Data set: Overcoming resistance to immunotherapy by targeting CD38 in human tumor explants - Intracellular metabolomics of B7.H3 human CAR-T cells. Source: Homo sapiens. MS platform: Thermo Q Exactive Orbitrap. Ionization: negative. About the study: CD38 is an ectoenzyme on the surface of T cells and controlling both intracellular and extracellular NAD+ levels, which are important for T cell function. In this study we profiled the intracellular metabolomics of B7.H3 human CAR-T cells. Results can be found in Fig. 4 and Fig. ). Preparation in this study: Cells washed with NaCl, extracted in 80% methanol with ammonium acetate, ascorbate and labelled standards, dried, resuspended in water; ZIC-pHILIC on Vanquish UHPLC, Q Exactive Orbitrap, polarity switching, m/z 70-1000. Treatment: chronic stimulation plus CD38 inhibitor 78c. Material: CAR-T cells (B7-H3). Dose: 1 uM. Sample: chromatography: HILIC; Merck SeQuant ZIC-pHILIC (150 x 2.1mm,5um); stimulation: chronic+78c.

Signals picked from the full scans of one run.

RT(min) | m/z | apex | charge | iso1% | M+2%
9.02 | 334.058 | 4.3e5 | - | - | -
9.02 | 306.051 | 3.3e5 | - | - | -
9.02 | 361.056 | 2.7e5 | - | - | -
9.02 | 444.050 | 2.3e5 | - | - | -
9.02 | 170.985 | 2.0e5 | - | - | -
9.02 | 244.980 | 1.9e5 | - | - | -
9.02 | 114.056 | 1.8e5 | - | - | -
9.04 | 307.047 | 1.3e6 | - | - | -
9.04 | 383.063 | 6.6e5 | - | - | -
9.04 | 354.056 | 5.0e5 | - | - | -
9.04 | 325.058 | 3.4e5 | - | - | -
9.04 | 382.079 | 3.1e5 | - | - | -
9.04 | 417.051 | 2.8e5 | - | - | -
9.04 | 409.079 | 2.3e5 | - | - | -
9.04 | 369.044 | 2.2e5 | - | - | -
9.06 | 521.024 | 4.4e5 | - | - | -
9.06 | 364.006 | 2.5e5 | - | - | -
9.06 | 520.027 | 2.3e5 | - | - | -
9.06 | 411.095 | 1.8e5 | - | - | -
9.06 | 497.095 | 1.7e5 | - | - | -
9.06 | 419.063 | 1.7e5 | - | - | -
9.08 | 365.002 | 9.3e5 | 1 | 13 | -
9.08 | 381.084 | 8.4e5 | - | - | -
9.08 | 345.995 | 7.3e5 | - | - | -
9.08 | 367.069 | 3.2e5 | - | - | -
9.08 | 424.969 | 2.9e5 | - | - | -
9.08 | 80.965 | 2.7e5 | - | - | -
9.08 | 255.822 | 2.5e5 | - | - | -
9.08 | 449.122 | 1.9e5 | - | - | -
9.08 | 199.072 | 1.7e5 | - | - | -
9.08 | 257.030 | 1.7e5 | - | - | -
9.10 | 76.970 | 1.2e6 | - | - | -
9.10 | 249.025 | 1.0e6 | - | - | -
9.10 | 335.062 | 1.0e6 | - | - | -
9.10 | 113.024 | 9.3e5 | - | - | -
9.10 | 155.994 | 7.5e5 | - | - | -
9.10 | 449.077 | 4.4e5 | - | - | -
9.10 | 295.042 | 2.2e5 | - | - | -
9.12 | 151.051 | 4.3e5 | - | - | -
9.12 | 168.836 | 4.2e5 | - | - | -
9.12 | 172.830 | 3.9e5 | - | - | -
9.12 | 377.073 | 3.1e5 | - | - | -
9.12 | 360.971 | 2.8e5 | - | - | -
9.12 | 351.093 | 2.4e5 | - | - | -
9.12 | 282.993 | 2.2e5 | - | - | -
9.12 | 242.030 | 1.9e5 | - | - | -
9.14 | 208.934 | 1.2e6 | - | - | -
9.14 | 435.078 | 8.3e5 | 1 | 18 | -
9.14 | 170.833 | 6.3e5 | - | - | -
9.14 | 179.056 | 5.7e5 | - | - | -
9.14 | 210.931 | 5.3e5 | - | - | -
9.14 | 143.035 | 4.6e5 | - | - | -
9.14 | 331.048 | 4.6e5 | - | - | -
9.14 | 367.105 | 3.7e5 | - | - | -
9.14 | 286.912 | 2.7e5 | - | - | -
9.14 | 265.056 | 2.5e5 | - | - | -
9.14 | 162.960 | 2.1e5 | - | - | -
9.14 | 343.031 | 2.0e5 | - | - | -
9.14 | 293.010 | 2.0e5 | - | - | -
9.14 | 205.052 | 2.0e5 | - | - | -
9.14 | 282.033 | 1.8e5 | - | - | -
9.14 | 226.012 | 1.7e5 | - | - | -
9.16 | 283.029 | 4.9e5 | - | - | -
9.16 | 361.007 | 3.9e5 | - | - | -
9.16 | 170.997 | 2.2e5 | - | - | -
9.16 | 303.036 | 2.0e5 | - | - | -
9.18 | 203.020 | 8.7e5 | - | - | -
9.18 | 170.046 | 2.1e5 | - | - | -
9.19 | 245.030 | 1.1e6 | 1 | 10 | -
9.19 | 166.054 | 9.2e5 | - | - | -
9.19 | 194.906 | 4.1e5 | - | - | -
9.19 | 168.043 | 3.6e5 | - | - | -
9.19 | 395.083 | 3.2e5 | - | - | -
9.19 | 263.040 | 2.6e5 | - | - | -
9.19 | 194.993 | 2.2e5 | - | - | -
9.19 | 336.898 | 2.0e5 | - | - | -
9.19 | 362.986 | 1.9e5 | - | - | -
9.19 | 291.035 | 1.7e5 | - | - | -
9.19 | 333.046 | 1.7e5 | - | - | -
9.21 | 363.057 | 2.5e5 | - | - | -
9.21 | 109.040 | 1.8e5 | - | - | -
9.23 | 390.981 | 6.0e5 | 1 | 15 | -
9.23 | 236.988 | 2.3e5 | - | - | -
9.23 | 325.125 | 2.2e5 | - | - | -
9.23 | 314.965 | 1.9e5 | - | - | -
9.25 | 321.080 | 6.2e5 | 1 | 13 | -
9.25 | 372.971 | 5.7e5 | 1 | 16 | -
9.25 | 313.113 | 4.3e5 | - | - | -
9.25 | 294.993 | 4.0e5 | - | - | -
9.25 | 371.047 | 3.0e5 | - | - | -
9.25 | 349.077 | 2.8e5 | - | - | -
9.25 | 188.020 | 2.7e5 | - | - | -
9.25 | 364.985 | 2.6e5 | - | - | -
9.25 | 207.036 | 1.8e5 | - | - | -
9.25 | 319.027 | 1.7e5 | - | - | -
9.27 | 247.093 | 9.5e5 | 1 | 9 | -
9.27 | 130.087 | 6.0e5 | - | - | -
9.27 | 230.067 | 4.5e5 | - | - | -
9.27 | 199.036 | 3.5e5 | - | - | -
9.27 | 108.012 | 2.1e5 | - | - | -
9.29 | 127.051 | 1.1e6 | - | - | -
9.29 | 383.047 | 9.5e5 | - | - | -
9.29 | 292.058 | 7.8e5 | - | - | -
9.29 | 297.972 | 2.0e5 | - | - | -
9.29 | 338.016 | 1.8e5 | - | - | -
9.29 | 124.001 | 1.8e5 | - | - | -
9.29 | 405.068 | 1.7e5 | - | - | -
9.31 | 337.041 | 1.2e6 | - | - | -
9.31 | 369.056 | 3.6e5 | - | - | -
9.31 | 218.067 | 2.8e5 | - | - | -
9.31 | 146.059 | 1.7e5 | - | - | -
9.31 | 135.971 | 1.7e5 | - | - | -
9.33 | 130.998 | 4.1e5 | - | - | -
9.33 | 214.048 | 3.7e5 | - | - | -
9.33 | 787.119 | 3.1e5 | - | - | -
9.33 | 341.073 | 3.0e5 | - | - | -
9.33 | 366.067 | 1.8e5 | - | - | -
9.35 | 121.040 | 9.0e5 | - | - | -
9.35 | 175.015 | 8.5e5 | - | - | -
9.35 | 348.062 | 2.5e5 | - | - | -
9.35 | 173.045 | 2.3e5 | - | - | -
9.35 | 521.033 | 2.0e5 | - | - | -
9.35 | 145.065 | 1.7e5 | - | - | -
9.37 | 349.058 | 9.3e5 | - | - | -
9.37 | 249.021 | 7.7e5 | - | - | -
9.37 | 125.007 | 4.2e5 | - | - | -
9.37 | 164.000 | 4.1e5 | - | - | -
9.37 | 466.123 | 4.1e5 | 1 | 24 | -
9.37 | 391.051 | 3.9e5 | - | - | -
9.37 | 418.000 | 3.3e5 | - | - | -
9.37 | 325.041 | 2.7e5 | - | - | -
9.39 | 374.041 | 8.0e5 | - | - | -
9.39 | 278.002 | 6.6e5 | - | - | -
9.39 | 309.046 | 5.4e5 | - | - | -
9.39 | 174.962 | 5.0e5 | - | - | -
9.39 | 189.004 | 4.8e5 | - | - | -
9.39 | 355.051 | 3.6e5 | - | - | -
9.39 | 319.047 | 3.3e5 | - | - | -
9.39 | 175.012 | 2.9e5 | - | - | -
9.39 | 355.979 | 2.3e5 | - | - | -
9.39 | 175.008 | 2.2e5 | - | - | -
9.39 | 125.900 | 1.9e5 | - | - | -
9.39 | 338.044 | 1.8e5 | - | - | -
9.41 | 316.035 | 1.2e6 | 1 | 9 | 42
9.41 | 347.042 | 1.0e6 | 1 | 9 | 47
9.41 | 175.031 | 1.0e6 | - | - | -
9.41 | 201.021 | 8.2e5 | - | - | -
9.41 | 253.002 | 5.4e5 | - | - | -
9.41 | 321.013 | 5.1e5 | - | - | -
9.41 | 112.988 | 3.5e5 | - | - | -
9.41 | 333.027 | 3.2e5 | - | - | -
9.41 | 286.977 | 2.6e5 | - | - | -
9.41 | 345.027 | 2.3e5 | - | - | -
9.41 | 499.050 | 2.2e5 | - | - | -
9.41 | 175.039 | 2.2e5 | - | - | -
9.41 | 469.017 | 1.9e5 | - | - | -
9.41 | 404.013 | 1.9e5 | - | - | -
9.41 | 87.045 | 1.8e5 | - | - | -
9.41 | 344.043 | 1.8e5 | - | - | -
9.43 | 339.057 | 1.3e6 | - | - | -
9.43 | 123.902 | 4.7e5 | - | - | -
9.43 | 124.012 | 4.0e5 | - | - | -
9.43 | 365.036 | 3.9e5 | - | - | -
9.43 | 346.046 | 3.0e5 | - | - | -
9.43 | 393.048 | 2.8e5 | - | - | -
9.43 | 79.957 | 2.2e5 | - | - | -
9.43 | 200.024 | 2.2e5 | - | - | -
9.45 | 222.043 | 1.1e6 | - | - | -
9.45 | 113.035 | 6.4e5 | - | - | -
9.45 | 373.039 | 4.3e5 | - | - | -
9.45 | 122.976 | 4.0e5 | - | - | -
9.45 | 234.991 | 2.5e5 | - | - | -
9.45 | 307.030 | 2.1e5 | - | - | -
9.45 | 90.971 | 2.0e5 | - | - | -
9.45 | 125.004 | 2.0e5 | - | - | -
9.46 | 322.021 | 1.1e6 | 1 | 9 | -
9.46 | 197.006 | 5.5e5 | - | - | -
9.46 | 546.110 | 3.1e5 | - | - | -
9.46 | 80.012 | 2.6e5 | - | - | -
9.46 | 347.026 | 2.1e5 | - | - | -
9.46 | 437.020 | 1.8e5 | - | - | -
9.46 | 372.031 | 1.6e5 | - | - | -
9.48 | 418.092 | 8.8e5 | 1 | 21 | -
9.48 | 175.052 | 1.9e5 | - | - | -
9.50 | 356.975 | 7.4e5 | - | - | -
9.50 | 175.085 | 4.0e5 | - | - | -
9.50 | 112.988 | 2.5e5 | - | - | -
9.50 | 153.028 | 1.7e5 | - | - | -
9.52 | 386.087 | 2.1e5 | - | - | -
9.52 | 443.078 | 1.9e5 | - | - | -
9.52 | 193.035 | 1.7e5 | - | - | -
9.54 | 188.056 | 3.5e5 | - | - | -
9.54 | 145.050 | 2.7e5 | - | - | -
9.54 | 336.057 | 2.0e5 | - | - | -
9.56 | 385.062 | 8.0e5 | 1 | 17 | -
9.56 | 115.076 | 2.5e5 | - | - | -
9.56 | 86.025 | 2.1e5 | - | - | -
9.60 | 167.046 | 3.5e5 | 1 | 18 | -
9.60 | 157.014 | 2.1e5 | - | - | -
9.60 | 125.900 | 1.9e5 | - | - | -
